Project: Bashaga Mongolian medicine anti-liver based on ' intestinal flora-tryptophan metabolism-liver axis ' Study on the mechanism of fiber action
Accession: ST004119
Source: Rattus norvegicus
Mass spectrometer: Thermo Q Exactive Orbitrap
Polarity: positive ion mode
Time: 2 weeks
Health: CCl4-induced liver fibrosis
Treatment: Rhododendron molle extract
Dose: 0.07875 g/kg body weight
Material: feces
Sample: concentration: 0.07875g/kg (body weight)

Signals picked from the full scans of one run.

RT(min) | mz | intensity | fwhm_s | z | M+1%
1.54 | 113.071 | 9.9e5 | 11 | - | -
1.54 | 134.081 | 8.6e5 | 15 | - | -
1.54 | 234.990 | 5.6e5 | 13 | - | -
1.54 | 275.160 | 5.5e5 | 15 | - | -
1.54 | 330.118 | 5.0e5 | 9 | - | -
1.54 | 247.985 | 4.2e5 | 13 | - | -
1.54 | 157.061 | 4.1e5 | 21 | - | -
1.54 | 233.113 | 4.1e5 | 13 | - | -
1.54 | 316.103 | 3.8e5 | 11 | - | -
1.54 | 381.080 | 3.8e5 | 15 | - | -
1.54 | 245.077 | 3.6e5 | 11 | - | -
1.54 | 220.974 | 3.4e5 | 9 | - | -
1.54 | 132.113 | 3.4e5 | 11 | - | -
1.54 | 279.000 | 3.2e5 | 11 | - | -
1.54 | 308.134 | 3.1e5 | 17 | - | -
1.54 | 260.197 | 2.8e5 | 9 | - | -
1.54 | 200.176 | 2.6e5 | 9 | - | -
1.54 | 262.985 | 2.5e5 | 13 | - | -
1.54 | 230.103 | 2.4e5 | 9 | - | -
1.54 | 314.134 | 2.1e5 | 11 | - | -
1.54 | 200.044 | 2.0e5 | 17 | - | -
1.54 | 130.062 | 1.8e5 | 13 | - | -
1.54 | 188.067 | 1.8e5 | 11 | - | -
1.54 | 221.154 | 1.6e5 | 24 | - | -
1.58 | 174.969 | 1.8e6 | 15 | - | -
1.58 | 115.087 | 8.1e5 | 15 | - | -
1.58 | 208.118 | 7.2e5 | 17 | - | -
1.58 | 206.139 | 6.1e5 | 13 | - | -
1.58 | 173.092 | 5.5e5 | 11 | - | -
1.58 | 166.053 | 4.7e5 | 11 | - | -
1.58 | 114.055 | 3.0e5 | 19 | - | -
1.58 | 253.000 | 2.7e5 | 11 | - | -
1.58 | 236.149 | 2.3e5 | 19 | - | -
1.58 | 286.140 | 2.3e5 | 28 | - | -
1.58 | 205.118 | 2.2e5 | 32 | - | -
1.58 | 224.600 | 2.1e5 | 15 | - | -
1.58 | 293.134 | 2.1e5 | 15 | - | -
1.58 | 198.969 | 2.0e5 | 11 | - | -
1.58 | 185.961 | 1.9e5 | 9 | - | -
1.61 | 173.042 | 2.4e6 | 11 | - | -
1.61 | 235.013 | 1.6e6 | 11 | - | -
1.61 | 186.969 | 1.6e6 | 13 | - | -
1.61 | 240.956 | 1.1e6 | 9 | - | -
1.61 | 133.060 | 1.0e6 | 9 | - | -
1.61 | 175.108 | 9.6e5 | 11 | - | -
1.61 | 170.034 | 9.1e5 | 9 | - | -
1.61 | 132.958 | 7.8e5 | 32 | - | -
1.61 | 222.990 | 7.5e5 | 9 | - | -
1.61 | 176.128 | 6.9e5 | 9 | - | -
1.61 | 219.035 | 6.7e5 | 11 | - | -
1.61 | 248.990 | 6.6e5 | 11 | - | -
1.61 | 204.980 | 6.6e5 | 15 | - | -
1.61 | 263.993 | 6.5e5 | 9 | - | -
1.61 | 355.032 | 6.2e5 | 9 | - | -
1.61 | 146.081 | 6.0e5 | 15 | - | -
1.61 | 144.958 | 5.6e5 | 17 | - | -
1.61 | 124.526 | 5.6e5 | 13 | - | -
1.61 | 218.102 | 5.6e5 | 21 | - | -
1.61 | 133.531 | 5.4e5 | 13 | - | -
1.61 | 295.011 | 5.3e5 | 26 | - | -
1.61 | 291.137 | 3.9e5 | 9 | - | -
1.61 | 167.974 | 3.9e5 | 11 | - | -
1.61 | 246.006 | 3.8e5 | 11 | - | -
1.61 | 157.008 | 3.7e5 | 11 | - | -
1.61 | 133.050 | 3.6e5 | 9 | - | -
1.61 | 189.087 | 3.1e5 | 21 | - | -
1.61 | 115.039 | 3.1e5 | 13 | - | -
1.61 | 254.981 | 2.9e5 | 11 | - | -
1.61 | 242.953 | 2.9e5 | 11 | - | -
1.61 | 115.521 | 2.9e5 | 11 | - | -
1.61 | 150.113 | 2.8e5 | 13 | - | -
1.61 | 157.097 | 2.7e5 | 15 | - | -
1.61 | 158.081 | 2.7e5 | 19 | - | -
1.61 | 184.953 | 2.3e5 | 13 | - | -
1.61 | 141.954 | 2.2e5 | 22 | - | -
1.61 | 175.018 | 1.9e5 | 9 | - | -
1.61 | 238.129 | 1.8e5 | 9 | - | -
1.61 | 160.953 | 1.8e5 | 9 | - | -
1.61 | 190.964 | 1.8e5 | 9 | - | -
1.61 | 156.958 | 1.7e5 | 15 | - | -
1.61 | 129.066 | 1.7e5 | 19 | - | -
1.65 | 118.087 | 2.3e6 | 15 | - | -
1.65 | 164.985 | 2.1e6 | 9 | - | -
1.65 | 178.107 | 1.8e6 | 9 | - | -
1.65 | 143.959 | 1.5e6 | 19 | - | -
1.65 | 155.975 | 1.4e6 | 84 | - | -
1.65 | 104.071 | 1.3e6 | 15 | - | -
1.65 | 365.105 | 9.3e5 | 15 | - | -
1.65 | 177.007 | 9.2e5 | 6 | - | -
1.65 | 261.624 | 8.1e5 | 9 | - | -
1.65 | 232.974 | 7.3e5 | 15 | - | -
1.65 | 216.123 | 6.7e5 | 15 | - | -
1.65 | 174.076 | 4.6e5 | 17 | - | -
1.65 | 522.241 | 4.6e5 | 9 | - | -
1.65 | 190.984 | 4.4e5 | 6 | - | -
1.65 | 274.092 | 4.0e5 | 6 | - | -
1.65 | 234.134 | 3.8e5 | 22 | - | -
1.65 | 188.001 | 3.8e5 | 6 | - | -
1.65 | 102.092 | 3.7e5 | 6 | - | -
1.65 | 135.946 | 3.6e5 | 28 | - | -
1.65 | 297.145 | 3.6e5 | 9 | - | -
1.65 | 243.145 | 3.5e5 | 13 | - | -
1.65 | 115.964 | 3.5e5 | 32 | - | -
1.65 | 118.123 | 3.1e5 | 17 | - | -
1.65 | 203.972 | 3.0e5 | 13 | - | -
1.65 | 146.974 | 2.9e5 | 6 | - | -
1.65 | 402.162 | 2.7e5 | 19 | - | -
1.65 | 277.001 | 2.6e5 | 15 | - | -
1.65 | 201.160 | 2.4e5 | 26 | - | -
1.65 | 192.087 | 2.2e5 | 24 | - | -
1.65 | 417.198 | 2.2e5 | 9 | - | -
1.65 | 191.066 | 2.2e5 | 13 | - | -
1.65 | 262.103 | 2.1e5 | 11 | - | -
1.65 | 168.087 | 2.0e5 | 9 | - | -
1.65 | 307.114 | 1.8e5 | 11 | - | -
1.65 | 258.109 | 1.8e5 | 30 | - | -
1.65 | 111.056 | 1.6e5 | 17 | - | -
1.68 | 225.123 | 2.1e6 | 9 | - | -
1.68 | 154.084 | 2.0e6 | 6 | - | -
1.68 | 244.079 | 1.7e6 | 11 | - | -
1.68 | 443.048 | 1.6e6 | 11 | - | -
1.68 | 322.022 | 7.0e5 | 13 | - | -
1.68 | 162.076 | 4.4e5 | 19 | - | -
1.68 | 126.055 | 3.9e5 | 17 | - | -
1.68 | 360.150 | 3.3e5 | 11 | - | -
1.68 | 260.053 | 3.0e5 | 9 | - | -
1.68 | 374.156 | 3.0e5 | 11 | - | -
1.68 | 303.166 | 2.6e5 | 15 | - | -
1.68 | 325.113 | 2.4e5 | 9 | - | -
1.72 | 186.076 | 1.2e6 | 11 | - | -
1.72 | 222.097 | 6.3e5 | 13 | - | -
1.72 | 144.066 | 5.5e5 | 17 | - | -
1.72 | 317.091 | 4.7e5 | 6 | - | -
1.72 | 172.072 | 4.7e5 | 9 | - | -
1.72 | 215.995 | 4.3e5 | 11 | - | -
1.72 | 182.056 | 3.4e5 | 6 | - | -
1.72 | 397.042 | 3.2e5 | 9 | - | -
1.72 | 127.039 | 3.0e5 | 32 | - | -
1.72 | 276.017 | 2.9e5 | 24 | - | -
1.72 | 266.124 | 2.6e5 | 26 | - | -
1.72 | 231.098 | 2.6e5 | 17 | - | -
1.72 | 125.071 | 2.6e5 | 19 | - | -
1.72 | 226.082 | 2.4e5 | 9 | - | -
1.72 | 248.113 | 2.3e5 | 17 | - | -
1.72 | 337.021 | 2.0e5 | 11 | - | -
1.75 | 148.139 | 1.8e6 | 9 | - | -
1.75 | 148.127 | 1.7e6 | 13 | - | -
1.75 | 255.134 | 1.7e6 | 11 | 1 | 14
1.75 | 246.108 | 1.7e6 | 13 | - | -
1.75 | 276.119 | 1.6e6 | 13 | 1 | 13
1.75 | 190.107 | 1.5e6 | 15 | - | -
1.75 | 203.150 | 1.5e6 | 11 | - | -
1.75 | 202.082 | 1.3e6 | 13 | - | -
1.75 | 114.067 | 1.3e6 | 13 | - | -
1.75 | 208.154 | 9.5e5 | 15 | - | -
1.75 | 198.087 | 8.4e5 | 11 | - | -
1.75 | 168.066 | 8.4e5 | 13 | - | -
1.75 | 259.140 | 7.0e5 | 11 | - | -
1.75 | 188.092 | 7.0e5 | 15 | - | -
1.75 | 337.106 | 6.8e5 | 9 | - | -
1.75 | 148.142 | 6.5e5 | 13 | - | -
1.75 | 205.082 | 6.5e5 | 15 | - | -
1.75 | 230.114 | 5.4e5 | 13 | - | -
1.75 | 301.151 | 5.4e5 | 13 | - | -
1.75 | 201.087 | 5.3e5 | 15 | - | -
1.75 | 303.119 | 5.0e5 | 13 | - | -
1.75 | 280.139 | 4.8e5 | 17 | - | -
1.75 | 227.114 | 4.8e5 | 11 | - | -
1.75 | 220.118 | 4.6e5 | 24 | - | -
1.75 | 210.080 | 4.6e5 | 6 | - | -
1.75 | 250.129 | 4.4e5 | 22 | - | -
1.75 | 229.130 | 4.4e5 | 15 | - | -
1.75 | 232.118 | 4.2e5 | 13 | - | -
1.75 | 322.150 | 4.0e5 | 11 | - | -
1.75 | 172.097 | 4.0e5 | 17 | - | -
1.75 | 307.150 | 3.9e5 | 24 | - | -
1.75 | 405.187 | 3.7e5 | 9 | - | -
1.75 | 203.103 | 3.5e5 | 21 | - | -
1.75 | 239.081 | 3.4e5 | 6 | - | -
1.75 | 258.145 | 3.4e5 | 13 | - | -
1.75 | 243.134 | 3.3e5 | 9 | - | -
1.75 | 234.097 | 3.2e5 | 15 | - | -
1.75 | 336.155 | 3.2e5 | 11 | - | -
1.75 | 299.135 | 3.1e5 | 9 | - | -
1.75 | 174.087 | 3.0e5 | 6 | - | -
1.75 | 187.071 | 3.0e5 | 13 | - | -
1.75 | 292.139 | 2.9e5 | 9 | - | -
1.75 | 244.166 | 2.9e5 | 24 | - | -
1.75 | 241.129 | 2.6e5 | 13 | - | -
1.75 | 241.118 | 2.5e5 | 11 | - | -
1.75 | 308.615 | 2.5e5 | 6 | - | -
1.75 | 242.113 | 2.5e5 | 13 | - | -
1.75 | 253.130 | 2.4e5 | 9 | - | -
1.75 | 288.144 | 2.3e5 | 13 | - | -
1.75 | 248.124 | 2.1e5 | 17 | - | -
1.75 | 252.108 | 2.1e5 | 24 | - | -
1.75 | 143.082 | 2.1e5 | 26 | - | -
1.75 | 218.114 | 2.1e5 | 17 | - | -
1.75 | 252.144 | 2.1e5 | 17 | - | -
1.75 | 247.129 | 2.0e5 | 30 | - | -
